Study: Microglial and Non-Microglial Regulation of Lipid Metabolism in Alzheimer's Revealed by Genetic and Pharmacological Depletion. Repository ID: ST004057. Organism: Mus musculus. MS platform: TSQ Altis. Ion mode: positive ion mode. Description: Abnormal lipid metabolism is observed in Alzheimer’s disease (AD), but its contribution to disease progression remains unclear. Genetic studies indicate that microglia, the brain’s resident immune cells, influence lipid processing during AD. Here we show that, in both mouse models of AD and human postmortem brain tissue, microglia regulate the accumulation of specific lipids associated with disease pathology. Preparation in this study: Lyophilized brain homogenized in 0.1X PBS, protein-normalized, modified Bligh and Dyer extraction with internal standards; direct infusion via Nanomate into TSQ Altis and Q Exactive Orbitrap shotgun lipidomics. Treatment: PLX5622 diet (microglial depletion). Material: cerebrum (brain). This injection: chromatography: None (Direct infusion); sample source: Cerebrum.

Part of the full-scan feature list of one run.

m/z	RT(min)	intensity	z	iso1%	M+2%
522.2	12.29	1.2e5	-	-	-
564.0	12.29	1.0e5	-	-	-
991.0	12.31	2.2e5	-	-	-
930.4	12.31	2.1e5	-	-	-
955.3	12.31	2.1e5	-	-	-
996.9	12.31	2.0e5	-	-	-
671.2	12.31	1.9e5	-	-	-
633.1	12.31	1.8e5	-	-	-
511.2	12.31	1.7e5	-	-	-
591.4	12.31	1.5e5	-	-	-
666.0	12.31	1.4e5	-	-	-
513.1	12.31	1.3e5	-	-	-
512.3	12.31	1.0e5	-	-	-
558.7	12.31	9.1e4	-	-	-
883.1	12.33	2.1e5	-	-	-
960.7	12.33	2.1e5	-	-	-
649.1	12.33	1.8e5	-	-	-
586.9	12.33	1.7e5	1	61	-
977.7	12.33	1.7e5	-	-	-
910.1	12.33	1.6e5	-	-	-
510.1	12.33	1.5e5	-	-	-
706.2	12.33	1.5e5	-	-	-
545.0	12.33	1.5e5	-	-	-
677.3	12.34	2.2e5	-	-	-
945.1	12.34	2.1e5	-	-	-
602.9	12.34	1.9e5	-	-	-
907.5	12.34	1.9e5	-	-	-
635.4	12.34	1.8e5	-	-	-
867.0	12.34	1.7e5	-	-	-
604.0	12.36	2.2e5	-	-	-
954.1	12.36	2.0e5	-	-	-
597.0	12.36	1.8e5	-	-	-
934.1	12.36	1.7e5	-	-	-
657.1	12.36	1.5e5	-	-	-
542.2	12.36	1.2e5	-	-	-
960.2	12.38	2.1e5	-	-	-
647.2	12.38	2.0e5	-	-	-
918.0	12.38	1.9e5	-	-	-
559.2	12.38	1.6e5	-	-	-
576.9	12.38	1.5e5	-	-	-
586.5	12.38	1.5e5	-	-	-
583.7	12.38	1.2e5	-	-	-
593.8	12.38	1.2e5	-	-	-
560.8	12.38	1.0e5	-	-	-
555.9	12.38	8.9e4	-	-	-
948.3	12.39	1.9e5	-	-	-
545.5	12.39	1.8e5	-	-	-
923.9	12.39	1.8e5	-	-	-
654.8	12.39	1.7e5	-	-	-
563.4	12.41	2.2e5	-	-	-
931.3	12.41	2.1e5	-	-	-
977.4	12.41	2.1e5	-	-	-
997.3	12.41	2.0e5	-	-	-
975.1	12.41	2.0e5	-	-	-
935.6	12.41	1.9e5	-	-	-
991.4	12.41	1.8e5	-	-	-
577.4	12.41	1.4e5	-	-	-
500.4	12.41	1.1e5	-	-	-
712.9	12.43	2.2e5	-	-	-
951.9	12.43	2.1e5	-	-	-
879.2	12.43	2.1e5	-	-	-
715.7	12.43	2.0e5	-	-	-
562.4	12.43	1.1e5	-	-	-
511.7	12.43	9.6e4	-	-	-
858.1	12.44	1.9e5	-	-	-
589.6	12.44	1.5e5	-	-	-
513.8	12.44	8.8e4	-	-	-
916.6	12.46	2.2e5	-	-	-
983.1	12.46	2.1e5	-	-	-
920.9	12.46	2.0e5	-	-	-
963.8	12.46	2.0e5	-	-	-
609.5	12.46	1.8e5	-	-	-
666.9	12.46	1.8e5	-	-	-
614.5	12.46	1.7e5	-	-	-
636.5	12.46	1.3e5	-	-	-
590.5	12.46	1.2e5	-	-	-
540.2	12.46	1.0e5	-	-	-
595.2	12.48	2.2e5	-	-	-
624.8	12.48	2.1e5	-	-	-
934.4	12.48	1.8e5	-	-	-
988.2	12.48	1.8e5	-	-	-
967.2	12.48	1.8e5	-	-	-
515.4	12.48	1.6e5	-	-	-
616.1	12.48	1.5e5	-	-	-
606.2	12.48	1.4e5	-	-	-
617.0	12.48	1.3e5	-	-	-
561.3	12.48	1.3e5	-	-	-
556.4	12.48	9.9e4	-	-	-
672.3	12.49	2.0e5	-	-	-
553.1	12.49	1.9e5	-	-	-
566.4	12.49	1.8e5	-	-	-
650.5	12.49	1.7e5	-	-	-
891.0	12.51	2.2e5	-	-	-
615.3	12.51	2.1e5	-	-	-
976.9	12.51	1.9e5	-	-	-
992.8	12.51	1.8e5	-	-	-
950.3	12.51	1.7e5	-	-	-
578.0	12.51	1.4e5	-	-	-
584.3	12.51	1.4e5	-	-	-
866.1	12.51	1.4e5	-	-	-
972.7	12.53	2.0e5	1	91	-
649.5	12.53	1.6e5	-	-	-
509.8	12.53	1.6e5	-	-	-
541.1	12.53	1.3e5	-	-	-
532.5	12.54	1.8e5	-	-	-
595.9	12.54	1.8e5	-	-	-
658.6	12.54	1.6e5	-	-	-
882.0	12.56	2.0e5	-	-	-
975.4	12.56	1.9e5	-	-	-
953.1	12.56	1.4e5	-	-	-
661.8	12.56	1.4e5	-	-	-
589.3	12.58	2.2e5	-	-	-
877.0	12.58	2.0e5	-	-	-
863.0	12.58	1.9e5	-	-	-
591.0	12.58	1.7e5	-	-	-
666.0	12.58	1.5e5	-	-	-
603.8	12.59	2.1e5	-	-	-
966.6	12.59	1.9e5	-	-	-
638.6	12.59	1.8e5	-	-	-
936.1	12.59	1.8e5	-	-	-
912.0	12.61	2.0e5	-	-	-
941.5	12.61	1.9e5	-	-	-
618.9	12.61	1.8e5	-	-	-
635.1	12.61	1.8e5	-	-	-
593.6	12.61	1.7e5	-	-	-
611.2	12.61	1.7e5	-	-	-
996.9	12.63	2.0e5	-	-	-
531.8	12.63	1.6e5	-	-	-
890.5	12.64	2.1e5	-	-	-
642.0	12.64	1.8e5	-	-	-
594.5	12.64	1.8e5	-	-	-
987.1	12.64	1.7e5	-	-	-
640.9	12.64	1.7e5	-	-	-
664.1	12.64	1.4e5	-	-	-
576.4	12.64	1.3e5	-	-	-
967.7	12.66	2.1e5	-	-	-
912.4	12.66	2.1e5	-	-	-
935.0	12.66	2.0e5	-	-	-
952.8	12.66	1.9e5	-	-	-
592.5	12.66	1.5e5	-	-	-
606.5	12.66	1.3e5	-	-	-
926.1	12.68	2.2e5	-	-	-
947.8	12.68	1.7e5	-	-	-
958.2	12.68	1.7e5	-	-	-
942.8	12.68	1.6e5	-	-	-
950.0	12.68	1.6e5	-	-	-
613.0	12.68	1.5e5	-	-	-
521.7	12.68	1.2e5	-	-	-
582.6	12.68	6.7e4	-	-	-
951.4	12.69	1.8e5	-	-	-
658.3	12.69	1.6e5	-	-	-
557.5	12.69	1.2e5	-	-	-
555.8	12.69	1.1e5	-	-	-
889.3	12.71	2.2e5	-	-	-
964.3	12.71	2.1e5	-	-	-
919.8	12.71	2.0e5	-	-	-
560.9	12.71	1.6e5	-	-	-
559.7	12.71	1.5e5	-	-	-
597.7	12.71	1.4e5	-	-	-
501.5	12.71	1.2e5	-	-	-
540.1	12.71	1.1e5	-	-	-
988.8	12.73	2.1e5	-	-	-
573.8	12.73	1.7e5	-	-	-
513.2	12.73	1.2e5	-	-	-
677.6	12.74	2.1e5	-	-	-
949.2	12.74	2.1e5	-	-	-
963.1	12.74	2.1e5	-	-	-
632.7	12.74	2.1e5	-	-	-
999.1	12.74	2.0e5	-	-	-
890.9	12.74	1.8e5	-	-	-
659.1	12.74	1.7e5	-	-	-
545.1	12.74	1.6e5	-	-	-
554.2	12.74	1.6e5	-	-	-
650.0	12.74	1.5e5	-	-	-
638.2	12.74	1.5e5	-	-	-
581.0	12.74	1.2e5	-	-	-
886.1	12.76	2.1e5	-	-	-
943.0	12.76	2.1e5	-	-	-
587.4	12.76	1.5e5	-	-	-
513.9	12.76	1.1e5	-	-	-
565.4	12.78	2.1e5	-	-	-
968.6	12.78	1.9e5	-	-	-
628.6	12.78	1.7e5	-	-	-
605.0	12.78	1.7e5	-	-	-
641.2	12.78	1.7e5	-	-	-
591.0	12.78	1.7e5	-	-	-
567.7	12.78	1.7e5	-	-	-
620.1	12.78	1.6e5	-	-	-
564.4	12.78	1.6e5	-	-	-
940.0	12.78	1.6e5	-	-	-
544.0	12.78	1.2e5	-	-	-
638.9	12.79	1.9e5	-	-	-
606.1	12.79	1.9e5	-	-	-
609.0	12.79	1.6e5	-	-	-
602.8	12.79	1.5e5	-	-	-
966.3	12.81	2.0e5	1	80	-
996.1	12.81	1.9e5	-	-	-
929.0	12.81	1.9e5	-	-	-
634.0	12.81	1.5e5	-	-	-
902.5	12.83	2.1e5	-	-	-
950.6	12.83	1.9e5	-	-	-
588.8	12.83	1.9e5	-	-	-
703.1	12.83	1.5e5	-	-	-
520.2	12.83	1.1e5	-	-	-
952.0	12.84	1.9e5	-	-	-
881.1	12.84	1.8e5	-	-	-
540.9	12.84	1.3e5	-	-	-
639.7	12.86	1.9e5	-	-	-
551.9	12.86	1.6e5	-	-	-
878.2	12.88	2.1e5	-	-	-
589.6	12.88	2.0e5	-	-	-
608.3	12.88	1.8e5	-	-	-
570.5	12.88	1.8e5	-	-	-
610.7	12.88	1.6e5	-	-	-
636.1	12.88	1.2e5	-	-	-
557.1	12.89	1.6e5	-	-	-
541.6	12.89	1.0e5	-	-	-
575.0	12.91	2.1e5	-	-	-
973.5	12.91	2.0e5	-	-	-
931.9	12.94	2.1e5	-	-	-
